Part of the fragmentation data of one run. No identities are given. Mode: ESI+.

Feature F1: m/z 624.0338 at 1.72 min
+ [<5%] | 331.9518 393.9709 413.9757 455.9867 475.9947 558.0152 624.0342
++ [5-20%] | 477.9884 540.0056
++++ [>50%] | 622.0281

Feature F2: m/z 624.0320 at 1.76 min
+ [<5%] | 331.9560 393.9703 415.9714 455.9864 475.9929 477.9883 558.0142 624.0329
++ [5-20%] | 540.0054
++++ [>50%] | 622.0287

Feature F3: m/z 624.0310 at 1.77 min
+ [<5%] | 331.9524 393.9691 455.9863 475.9917 558.0137 624.0316
++ [5-20%] | 477.9875 540.0054
++++ [>50%] | 622.0288

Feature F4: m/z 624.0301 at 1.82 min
+ [<5%] | 393.9701 413.9757 415.9705 455.9858 475.9923 558.0146 624.0324
++ [5-20%] | 477.9883 540.0048
++++ [>50%] | 622.0280

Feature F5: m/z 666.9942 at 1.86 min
++ [5-20%] | 269.9369 317.1979 321.1219 333.9490 478.0188 554.6530 558.0229 582.0939
+++ [20-50%] | 623.0315
++++ [>50%] | 622.0264

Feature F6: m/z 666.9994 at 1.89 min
++ [5-20%] | 136.0603 195.0333 213.1143 368.9449 393.1148 540.0060 602.0327 623.0201 638.9888
++++ [>50%] | 622.0306

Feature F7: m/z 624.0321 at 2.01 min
+ [<5%] | 393.9709 413.9769 455.9863 475.9940 558.0167 624.0306
++ [5-20%] | 477.9893 540.0052
++++ [>50%] | 622.0290

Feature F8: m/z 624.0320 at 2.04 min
+ [<5%] | 393.9691 413.9758 415.9715 455.9875 475.9913 477.9884 558.0159 624.0367
++ [5-20%] | 540.0045
++++ [>50%] | 622.0289

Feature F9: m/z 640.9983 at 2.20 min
+++ [20-50%] | 152.0529 171.9868 192.8824 300.9774 341.1259 346.8142 457.7488 544.5412 585.7207
++++ [>50%] | 602.0258

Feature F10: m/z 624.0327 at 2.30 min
+ [<5%] | 393.9694 415.9745 455.9864 475.9934 558.0154 624.0333
++ [5-20%] | 477.9883 540.0057
++++ [>50%] | 622.0291

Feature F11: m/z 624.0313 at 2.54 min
+ [<5%] | 393.9696 413.9757 415.9714 455.9854 475.9910 558.0168 624.0323
++ [5-20%] | 477.9885 540.0052
++++ [>50%] | 622.0279

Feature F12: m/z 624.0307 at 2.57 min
+ [<5%] | 393.9699 413.9753 415.9717 455.9864 475.9933 624.0339
++ [5-20%] | 477.9873 540.0045 558.0146
++++ [>50%] | 622.0281

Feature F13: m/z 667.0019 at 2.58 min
++ [5-20%] | 114.0993 198.1157 315.1339 339.2010 340.2086 360.2610 363.2060 381.1203
+++ [20-50%] | 623.0242
++++ [>50%] | 622.0227

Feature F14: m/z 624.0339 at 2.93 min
+ [<5%] | 331.9545 393.9691 413.9753 455.9854 475.9952 558.0150 624.0330
++ [5-20%] | 477.9889 540.0043
++++ [>50%] | 622.0287

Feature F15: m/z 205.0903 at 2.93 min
++ [5-20%] | 126.0585 148.0528
+++ [20-50%] | 97.9712 100.9924 139.0496 161.0629 163.0293 189.0432 190.0492
++++ [>50%] | 145.0176

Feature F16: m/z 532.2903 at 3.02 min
++ [5-20%] | 158.0862 186.1273
+++ [20-50%] | 114.0638 129.1018 141.0995 159.0767 287.1342
++++ [>50%] | 175.1160 229.1294 532.2917

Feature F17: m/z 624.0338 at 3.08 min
+ [<5%] | 331.9553 393.9690 413.9755 455.9866 475.9928 624.0311
++ [5-20%] | 477.9891 540.0048 558.0148
++++ [>50%] | 622.0286

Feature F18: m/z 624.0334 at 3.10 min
+ [<5%] | 393.9700 413.9753 415.9717 455.9876 475.9925 477.9872 624.0321
++ [5-20%] | 540.0057 558.0159
++++ [>50%] | 622.0284

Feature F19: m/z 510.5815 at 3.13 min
+++ [20-50%] | 157.1347 173.0906 209.1040 269.1259 417.2419
++++ [>50%] | 110.0716 136.0757 175.1185 266.1269 488.2848

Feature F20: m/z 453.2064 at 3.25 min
++ [5-20%] | 142.9507 151.0037 171.1095 206.0986 241.0854 277.0970 317.1522 341.2192 383.1684
++++ [>50%] | 453.2097

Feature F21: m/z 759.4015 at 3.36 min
+++ [20-50%] | 170.0966 311.1689 677.9360
++++ [>50%] | 169.0975 268.1651 339.1983 350.1719 382.2445 410.2389 759.4066

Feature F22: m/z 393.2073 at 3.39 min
++ [5-20%] | 120.0804 129.1037 136.0867 141.0950 149.0211 226.1621 295.1913 311.1620
+++ [20-50%] | 309.1510
++++ [>50%] | 393.2081

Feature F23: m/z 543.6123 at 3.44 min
+++ [20-50%] | 129.1020 161.0878 185.0902 340.1998 471.3158 497.2231
++++ [>50%] | 201.1244 213.0868 226.1546 284.1250

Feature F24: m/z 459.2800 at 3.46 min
++ [5-20%] | 122.0644 129.1029 130.0895 131.0708 134.0864 246.1360 371.2344 415.2498
+++ [20-50%] | 177.1123
++++ [>50%] | 133.0857

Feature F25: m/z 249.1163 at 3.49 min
+++ [20-50%] | 100.9898 163.0235 205.0922 227.1054
++++ [>50%] | 139.0522 145.0184 161.0654 189.0427 207.0526 233.0688

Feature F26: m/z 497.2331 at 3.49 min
++ [5-20%] | 129.1007 136.0442 152.1123 197.1378 203.1556 247.1101 268.0983 358.9931
+++ [20-50%] | 110.0696
++++ [>50%] | 497.2372

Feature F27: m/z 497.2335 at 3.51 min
++ [5-20%] | 120.0814 129.1030 156.0079 218.1496 256.7580 273.1270 341.9821 377.0089 495.2409
++++ [>50%] | 497.2361

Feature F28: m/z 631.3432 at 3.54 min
++ [5-20%] | 199.1053 227.1082 337.1613 338.1480 629.3067
+++ [20-50%] | 155.0815 629.3418 631.3484
++++ [>50%] | 197.1278 336.1530

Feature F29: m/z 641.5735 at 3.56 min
++ [5-20%] | 227.1115 325.1896
+++ [20-50%] | 199.1067 216.1360 217.1312 226.1149 297.1900 315.2054 602.0295
++++ [>50%] | 129.1011

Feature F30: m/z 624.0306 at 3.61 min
+ [<5%] | 393.9711 413.9757 415.9704 455.9864 475.9929 624.0338
++ [5-20%] | 477.9885 540.0047 558.0151
++++ [>50%] | 622.0289

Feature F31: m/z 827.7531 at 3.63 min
++ [5-20%] | 183.1485 187.0737 217.0826 240.1350 244.1277 344.1232 544.2095
+++ [20-50%] | 213.0879 226.1174
++++ [>50%] | 129.1017

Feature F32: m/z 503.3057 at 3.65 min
++ [5-20%] | 110.0691 120.0794 131.0827 137.0781 217.1033 229.1282
+++ [20-50%] | 129.0948 177.1134 188.0701
++++ [>50%] | 133.0856

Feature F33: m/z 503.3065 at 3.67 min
++ [5-20%] | 126.0537 129.1006 131.0686 134.0878 224.1031 226.1520 239.1404 320.1335
+++ [20-50%] | 177.1133
++++ [>50%] | 133.0858

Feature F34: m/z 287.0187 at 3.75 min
++ [5-20%] | 92.0509 103.0002 109.0433 130.0159 132.0123 210.1764 215.0709 275.0756
++++ [>50%] | 108.0439 156.0101

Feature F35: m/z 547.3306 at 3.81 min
++ [5-20%] | 168.1055
+++ [20-50%] | 110.0713 131.0689 175.0954 213.0896 221.1393 244.1294
++++ [>50%] | 129.1011 133.0859 177.1118

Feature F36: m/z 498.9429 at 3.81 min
+++ [20-50%] | 120.0851 155.0820 187.0868 199.1016 220.1085 251.1559 356.1502
++++ [>50%] | 166.0613 183.1127 237.1342

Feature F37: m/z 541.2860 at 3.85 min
+++ [20-50%] | 141.1028 255.1497 268.1641 270.1427 298.1408 423.2263 484.7484
++++ [>50%] | 110.0704 156.0752 169.0951

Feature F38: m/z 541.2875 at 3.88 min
+++ [20-50%] | 110.0709 157.0820 201.0881 249.1228 255.1440 423.2345 484.7470
++++ [>50%] | 141.1014 156.0766 169.0957

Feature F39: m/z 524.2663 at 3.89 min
+++ [20-50%] | 120.0795 129.0990 130.0909 147.1151 166.0597 246.1757 364.1538 374.2506 398.1957
++++ [>50%] | 110.0695

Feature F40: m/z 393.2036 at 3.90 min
+++ [20-50%] | 103.0522 130.0875 173.0599 195.0884 197.1064 198.0897 235.1148 393.2059
++++ [>50%] | 110.0723 120.0793

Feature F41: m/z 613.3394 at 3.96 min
+ [<5%] | 129.1026 169.1274 197.1239 225.1214 226.1156 226.1384 240.1378 330.1488
++ [5-20%] | 195.1085
++++ [>50%] | 613.3389

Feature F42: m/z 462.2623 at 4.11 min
+++ [20-50%] | 166.0596 174.0888 207.1216 235.1193 357.2109 400.1588
++++ [>50%] | 110.0711 120.0801 136.0745 237.1242

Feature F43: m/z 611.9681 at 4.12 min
++ [5-20%] | 183.1482
+++ [20-50%] | 110.0695 120.0785 136.0736 235.1187 238.1269 265.1158 310.2100
++++ [>50%] | 211.1427 237.1226

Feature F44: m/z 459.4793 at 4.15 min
++ [5-20%] | 138.0677 207.1244 237.1233 285.1315 364.1252 382.1388
+++ [20-50%] | 235.1189
++++ [>50%] | 110.0707 120.0800 136.0745

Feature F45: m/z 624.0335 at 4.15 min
+ [<5%] | 393.9703 413.9763 415.9729 455.9887 475.9929 624.0363
++ [5-20%] | 477.9890 540.0059 558.0163
++++ [>50%] | 622.0291

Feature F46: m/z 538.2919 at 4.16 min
+++ [20-50%] | 102.0561 186.1248 214.1207 315.1284 345.2257 458.3015 529.3403
++++ [>50%] | 110.0685 129.1037 187.0722

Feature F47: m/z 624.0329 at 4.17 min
+ [<5%] | 393.9712 413.9775 415.9728 455.9867 475.9918 624.0343
++ [5-20%] | 477.9880 540.0059 558.0176
++++ [>50%] | 622.0288

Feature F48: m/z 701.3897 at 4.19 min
++ [5-20%] | 227.0961 517.2876
+++ [20-50%] | 129.0986 147.1087 169.1395 187.1472 215.1396 436.2793 643.9983
++++ [>50%] | 701.3849

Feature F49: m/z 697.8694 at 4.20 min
+++ [20-50%] | 130.0874 152.1068 170.1361 218.1434 227.1070 310.2109 355.1519
++++ [>50%] | 169.1334 197.1278 215.1382

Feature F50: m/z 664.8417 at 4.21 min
++ [5-20%] | 186.1199 383.1901
+++ [20-50%] | 110.0692 116.0761 129.1023 214.1228 245.0821 430.2275 602.0269
++++ [>50%] | 622.0245

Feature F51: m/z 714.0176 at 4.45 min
+++ [20-50%] | 129.0992 207.1110 213.0885 226.1552 235.1115 277.1178 407.1554 471.3331
++++ [>50%] | 120.0798 249.1227

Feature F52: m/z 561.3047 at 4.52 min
++ [5-20%] | 129.0987 146.0592 159.0889 189.0736 350.2150
+++ [20-50%] | 110.0714 166.0618 205.0972 237.1357
++++ [>50%] | 188.0713

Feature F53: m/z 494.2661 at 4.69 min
++ [5-20%] | 120.0780 142.0325 159.0730 177.1064 185.1328 209.0714 328.2067 363.0700
+++ [20-50%] | 491.7673
++++ [>50%] | 494.2690

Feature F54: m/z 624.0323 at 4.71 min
+ [<5%] | 331.9552 393.9685 415.9715 455.9861 475.9927 624.0324
++ [5-20%] | 477.9898 540.0048 558.0146
++++ [>50%] | 622.0295

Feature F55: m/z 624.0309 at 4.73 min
+ [<5%] | 393.9716 413.9771 455.9883 475.9948 541.0069 558.0173 624.0292
++ [5-20%] | 477.9883 540.0044
++++ [>50%] | 622.0289

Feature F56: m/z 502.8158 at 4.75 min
++ [5-20%] | 120.0793 130.0728 166.0641 217.0867
+++ [20-50%] | 110.0689 129.0994 144.0720 155.1043 177.1145
++++ [>50%] | 133.0861

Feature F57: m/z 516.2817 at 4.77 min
++ [5-20%] | 133.0861 136.0718 167.0799 177.1142 183.1146 419.2148 491.2666
+++ [20-50%] | 130.0695 159.0928
++++ [>50%] | 516.2784

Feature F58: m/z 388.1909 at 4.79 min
++ [5-20%] | 162.1013 257.1383 285.1388 382.1538
+++ [20-50%] | 103.0535 110.0703 166.0612 364.1718
++++ [>50%] | 120.0794 235.1173

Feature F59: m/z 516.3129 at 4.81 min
++ [5-20%] | 124.0761 129.1044 159.0971 168.1051 222.1548 233.1646 253.1112
+++ [20-50%] | 102.0653 177.1103
++++ [>50%] | 133.0846

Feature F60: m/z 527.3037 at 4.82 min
++ [5-20%] | 209.1288
+++ [20-50%] | 124.0811 129.1021 131.0675 144.0755 166.0853 177.1148 178.1133 221.1383
++++ [>50%] | 133.0847

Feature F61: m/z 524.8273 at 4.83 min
++ [5-20%] | 155.0748 312.1721 437.2311 463.2217
+++ [20-50%] | 102.0659 144.0766 221.1385 244.1320
++++ [>50%] | 133.0851 177.1094

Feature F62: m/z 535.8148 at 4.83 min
+++ [20-50%] | 104.0520 110.0728 129.1003 213.0875 251.1216 270.1593 296.1280
++++ [>50%] | 133.0859 166.0866 177.1178

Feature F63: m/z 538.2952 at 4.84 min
++ [5-20%] | 129.1004 133.0850 144.0772 162.1021 177.1115 185.1192 217.1437 331.1611 535.7767
++++ [>50%] | 538.2977

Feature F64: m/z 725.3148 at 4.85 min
+++ [20-50%] | 104.0530 120.0825 189.0890 217.0863 246.0968 300.1376 316.1623 344.1687 345.1712
++++ [>50%] | 245.0956

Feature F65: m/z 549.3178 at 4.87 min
++ [5-20%] | 102.0660 131.0707 188.1022 309.1976 419.2299
+++ [20-50%] | 144.0745 166.0897 221.1366
++++ [>50%] | 133.0854 177.1132

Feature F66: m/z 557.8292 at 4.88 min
++ [5-20%] | 124.0785 188.1027
+++ [20-50%] | 129.0998 144.0754 166.0878 209.0999 221.1355 265.1673
++++ [>50%] | 133.0860 177.1115

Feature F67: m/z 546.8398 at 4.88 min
++ [5-20%] | 111.0729 124.0814 144.0774 155.0999 166.0894 175.0942 178.1151
+++ [20-50%] | 102.0691 177.1127
++++ [>50%] | 133.0854

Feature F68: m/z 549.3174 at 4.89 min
+++ [20-50%] | 110.0779 129.1019 144.0746 155.0998 166.0889 199.1015 221.1355 284.1785
++++ [>50%] | 133.0846 177.1126

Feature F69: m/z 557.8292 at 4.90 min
+++ [20-50%] | 144.0771 240.0989 287.1442
++++ [>50%] | 110.0702 120.0832 133.0862 166.0907 177.1124 221.1385 251.1532

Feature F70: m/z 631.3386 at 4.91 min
+++ [20-50%] | 118.0859 129.1039 183.1131 209.1432 229.1178 251.1512 350.2121 356.1394 451.2635
++++ [>50%] | 237.1338

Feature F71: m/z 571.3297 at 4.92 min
++ [5-20%] | 124.0808 155.1003 188.1001
+++ [20-50%] | 102.0674 120.0813 144.0764 166.0873 221.1357
++++ [>50%] | 133.0850 177.1108

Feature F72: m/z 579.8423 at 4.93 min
++ [5-20%] | 120.0777 124.0846 199.0919 210.1183 218.1042 221.1357
+++ [20-50%] | 166.0897
++++ [>50%] | 133.0847 144.0759 177.1119

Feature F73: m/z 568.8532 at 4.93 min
++ [5-20%] | 131.0689 155.0976 166.0886 188.1026 199.1239
+++ [20-50%] | 124.0813 144.0771 221.1364
++++ [>50%] | 133.0852 177.1112

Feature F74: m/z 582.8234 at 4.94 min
++ [5-20%] | 110.0709 129.1060 144.0763 177.1119 221.1363 558.0095 579.3171 579.8086
+++ [20-50%] | 133.0859
++++ [>50%] | 582.8231

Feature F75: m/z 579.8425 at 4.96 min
+++ [20-50%] | 129.1014 134.0853 144.0744 178.1209 187.1016 188.1029 557.2851
++++ [>50%] | 133.0850 166.0895 177.1135

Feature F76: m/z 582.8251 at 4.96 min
++ [5-20%] | 146.0898 166.0874 185.0923 187.1505 284.1516 579.7984
+++ [20-50%] | 102.0684 177.1089
++++ [>50%] | 133.0875 582.8172

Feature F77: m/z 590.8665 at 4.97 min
++ [5-20%] | 124.0794 199.1208 287.1519
+++ [20-50%] | 102.0656 134.0867 144.0750 155.0999 166.0911
++++ [>50%] | 133.0858 177.1110

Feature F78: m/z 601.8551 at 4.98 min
++ [5-20%] | 134.0889 210.1209 262.1303 277.0885
+++ [20-50%] | 166.0890 188.1033 221.1365
++++ [>50%] | 133.0860 144.0767 177.1121

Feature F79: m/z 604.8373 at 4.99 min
+ [<5%] | 243.1219 601.8150 602.8364 603.3207
++ [5-20%] | 133.0844 144.0775 166.0877 177.1100 602.3338
++++ [>50%] | 604.8358

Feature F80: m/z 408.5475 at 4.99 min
+++ [20-50%] | 145.0185 152.0603 174.0723 189.0430 196.0855 207.0513 218.1001 321.1236
++++ [>50%] | 233.0692 277.0957

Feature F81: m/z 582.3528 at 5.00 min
++ [5-20%] | 110.0700 111.0764 134.0872 146.0927 155.1020 221.1416
+++ [20-50%] | 102.0662 124.0811 177.1112
++++ [>50%] | 133.0861

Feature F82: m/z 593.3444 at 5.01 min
++ [5-20%] | 129.1006 134.0887 155.0956 166.0882 175.0908 188.1052 221.1387
+++ [20-50%] | 177.1125
++++ [>50%] | 133.0860 144.0752

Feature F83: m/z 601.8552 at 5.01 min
++ [5-20%] | 102.0651 226.1523 232.1304 435.2018
+++ [20-50%] | 144.0775 166.0872 177.1116 178.1099 188.1043
++++ [>50%] | 133.0856

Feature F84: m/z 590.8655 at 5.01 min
++ [5-20%] | 124.0790 129.0994 166.0920 168.1016 188.0999
+++ [20-50%] | 102.0665 144.0765 221.1388
++++ [>50%] | 133.0859 177.1105

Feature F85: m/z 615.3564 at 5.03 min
++ [5-20%] | 124.0800 175.0984 188.1029 199.1266
+++ [20-50%] | 102.0673 144.0762 155.0982 166.0895
++++ [>50%] | 133.0856 177.1111

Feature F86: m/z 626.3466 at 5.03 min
+ [<5%] | 166.0878 188.1039 623.3395
++ [5-20%] | 133.0849 144.0773 177.1116 623.8391 624.0316
+++ [20-50%] | 623.0306
++++ [>50%] | 626.3483

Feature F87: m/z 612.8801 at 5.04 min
++ [5-20%] | 124.0809 155.0976 166.0898 175.0969 199.1281 221.1371
+++ [20-50%] | 102.0676 144.0757
++++ [>50%] | 133.0851 177.1121

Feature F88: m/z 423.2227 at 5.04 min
++++ [>50%] | 138.0343 174.0721 189.0423 196.0843 207.0524 218.0954 233.0679 251.0798 277.0938 423.2228

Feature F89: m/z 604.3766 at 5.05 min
++ [5-20%] | 134.0887 155.1027 168.1131 199.1261
+++ [20-50%] | 124.0823 146.0967 166.0926
++++ [>50%] | 102.0672 133.0880 177.1144

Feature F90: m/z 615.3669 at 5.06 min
++ [5-20%] | 124.0793 331.1751 435.2241
+++ [20-50%] | 102.0717 166.0933 188.1069 221.1432
++++ [>50%] | 133.0876 144.0748 177.1156

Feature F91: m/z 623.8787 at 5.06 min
+ [<5%] | 393.9774 455.9929 476.0014 477.9966 558.0245
++ [5-20%] | 540.0144
++++ [>50%] | 622.0397

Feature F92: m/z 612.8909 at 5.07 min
++ [5-20%] | 111.0733 129.1035 134.0920 146.1006 155.0998
+++ [20-50%] | 102.0682 144.0807 221.1420
++++ [>50%] | 133.0879 177.1145

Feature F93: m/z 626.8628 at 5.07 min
++ [5-20%] | 144.0829 541.0120
+++ [20-50%] | 102.0677 124.0837 155.1019 623.0433
++++ [>50%] | 133.0883 177.1154 624.0390 626.8574

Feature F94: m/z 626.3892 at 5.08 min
++ [5-20%] | 199.1273
+++ [20-50%] | 102.0685 124.0819 146.0958 155.1013 541.0197 624.0410
++++ [>50%] | 133.0881 177.1151 623.0413

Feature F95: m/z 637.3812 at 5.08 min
++ [5-20%] | 102.0686 124.0810 134.0924 175.0998 188.1057
+++ [20-50%] | 144.0790 166.0934 221.1422
++++ [>50%] | 133.0881 177.1148

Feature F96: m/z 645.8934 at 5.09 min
++ [5-20%] | 134.0914 210.1205 265.1684 479.2497
+++ [20-50%] | 166.0934 188.1065 221.1412
++++ [>50%] | 133.0879 144.0782 177.1143

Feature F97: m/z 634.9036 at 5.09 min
++ [5-20%] | 102.0690 124.0827 155.1014 175.0955 283.1823
+++ [20-50%] | 144.0786 166.0936 221.1422
++++ [>50%] | 133.0882 177.1147

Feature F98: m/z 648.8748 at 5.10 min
+ [<5%] | 188.1053
++ [5-20%] | 133.0877 144.0779 166.0904 177.1162 221.1443 645.3753 645.8597 646.3728
++++ [>50%] | 648.8745

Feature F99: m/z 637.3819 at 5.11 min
++ [5-20%] | 102.0680 155.1025 168.1087 188.1091 221.1395 602.0347
+++ [20-50%] | 144.0788 166.0942 177.1143
++++ [>50%] | 133.0871

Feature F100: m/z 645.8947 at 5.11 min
+++ [20-50%] | 102.0705 124.0844 134.0895 155.1039 166.0942 188.1084 221.1422
++++ [>50%] | 133.0880 144.0795 177.1154

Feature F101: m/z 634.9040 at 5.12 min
++ [5-20%] | 129.1035 175.0976
+++ [20-50%] | 102.0704 124.0852 144.0787 155.1022 166.0934 221.1449
++++ [>50%] | 133.0877 177.1169

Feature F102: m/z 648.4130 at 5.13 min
++ [5-20%] | 111.0750 134.0956 175.1001 199.1338
+++ [20-50%] | 102.0703 124.0857 146.0984 155.1046
++++ [>50%] | 133.0901 177.1178

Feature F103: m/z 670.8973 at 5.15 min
+ [<5%] | 188.1050 667.3961
++ [5-20%] | 129.1065 133.0906 144.0805 166.0971 177.1175 221.1492 667.8931
++++ [>50%] | 670.8974

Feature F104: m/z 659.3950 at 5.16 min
++ [5-20%] | 102.0673 166.0595 178.1167 265.1634 323.2372
+++ [20-50%] | 166.0937 221.1438
++++ [>50%] | 133.0888 144.0789 177.1148

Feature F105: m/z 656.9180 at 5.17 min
+++ [20-50%] | 102.0677 124.0833 146.1008 155.1058 166.0939 175.0974 188.1111
++++ [>50%] | 133.0883 144.0776 177.1145

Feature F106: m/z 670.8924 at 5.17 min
++ [5-20%] | 168.1064 175.1010 221.1397
+++ [20-50%] | 102.0689 124.0828 146.0956 155.1022 670.8856
++++ [>50%] | 133.0873 177.1158

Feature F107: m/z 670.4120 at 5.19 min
++ [5-20%] | 111.0711 131.0725 168.1087 199.1300
+++ [20-50%] | 102.0677 124.0816 146.0950 155.0998 177.1145
++++ [>50%] | 133.0870

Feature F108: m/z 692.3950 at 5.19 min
+ [<5%] | 188.1046 210.1187 221.1426
++ [5-20%] | 133.0871 144.0773 166.0905 177.1143 689.3898 689.8895
++++ [>50%] | 692.3959

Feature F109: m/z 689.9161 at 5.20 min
++ [5-20%] | 129.1035 131.0732 175.0980 199.1229 210.1188
+++ [20-50%] | 166.0925 221.1393
++++ [>50%] | 133.0869 144.0777 177.1143

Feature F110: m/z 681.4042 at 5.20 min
++ [5-20%] | 124.0825 134.0895 166.0915 199.1249
+++ [20-50%] | 131.0712 155.0987 177.1150 221.1419
++++ [>50%] | 133.0875 144.0778

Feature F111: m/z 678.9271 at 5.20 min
++ [5-20%] | 124.0811 131.0733 166.0919 199.1324
+++ [20-50%] | 102.0671 144.0783 155.1022 221.1438
++++ [>50%] | 133.0868 177.1158

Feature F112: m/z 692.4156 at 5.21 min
++ [5-20%] | 131.0687 134.0902 155.0986 199.1272 221.1426
+++ [20-50%] | 102.0677 124.0808 146.0933
++++ [>50%] | 133.0859 177.1133

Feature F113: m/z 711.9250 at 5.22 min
++ [5-20%] | 175.0952 178.1185 265.1664
+++ [20-50%] | 188.1032 210.1152 221.1385
++++ [>50%] | 133.0860 144.0777 166.0906 177.1125

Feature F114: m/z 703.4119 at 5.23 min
++ [5-20%] | 117.0913 124.0810 146.0918 175.0961 188.1046 221.1397
+++ [20-50%] | 144.0771 166.0900
++++ [>50%] | 133.0862 177.1129

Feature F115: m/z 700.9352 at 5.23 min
++ [5-20%] | 102.0671 124.0816 146.0950 221.1397
+++ [20-50%] | 144.0762 155.0987 166.0899 188.1018
++++ [>50%] | 133.0864 177.1129

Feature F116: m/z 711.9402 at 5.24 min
++ [5-20%] | 129.1065 146.0978 232.1384 523.2936
+++ [20-50%] | 144.0790 166.0943 188.1081 221.1441
++++ [>50%] | 133.0887 177.1162

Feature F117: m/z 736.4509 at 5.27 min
++ [5-20%] | 120.0860 129.1079 133.0926 136.0825 144.0831 172.1256 177.1203 217.1482
+++ [20-50%] | 166.0967
++++ [>50%] | 736.4539

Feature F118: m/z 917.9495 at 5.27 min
++ [5-20%] | 200.1505 212.1135 218.1507 297.2066 325.2029
+++ [20-50%] | 129.1087 136.0824 172.1238 245.1442
++++ [>50%] | 217.1481

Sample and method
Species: Homo sapiens
Mass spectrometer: maXis
Study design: Human gastrointestinal mucosal biopsies and stool were profiled by untargeted LC-MS metabolomics. Aqueous and organic extraction fractions were measured separately.
Method: aqueous extract, maXis
Material: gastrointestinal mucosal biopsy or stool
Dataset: Human dataset
Accession: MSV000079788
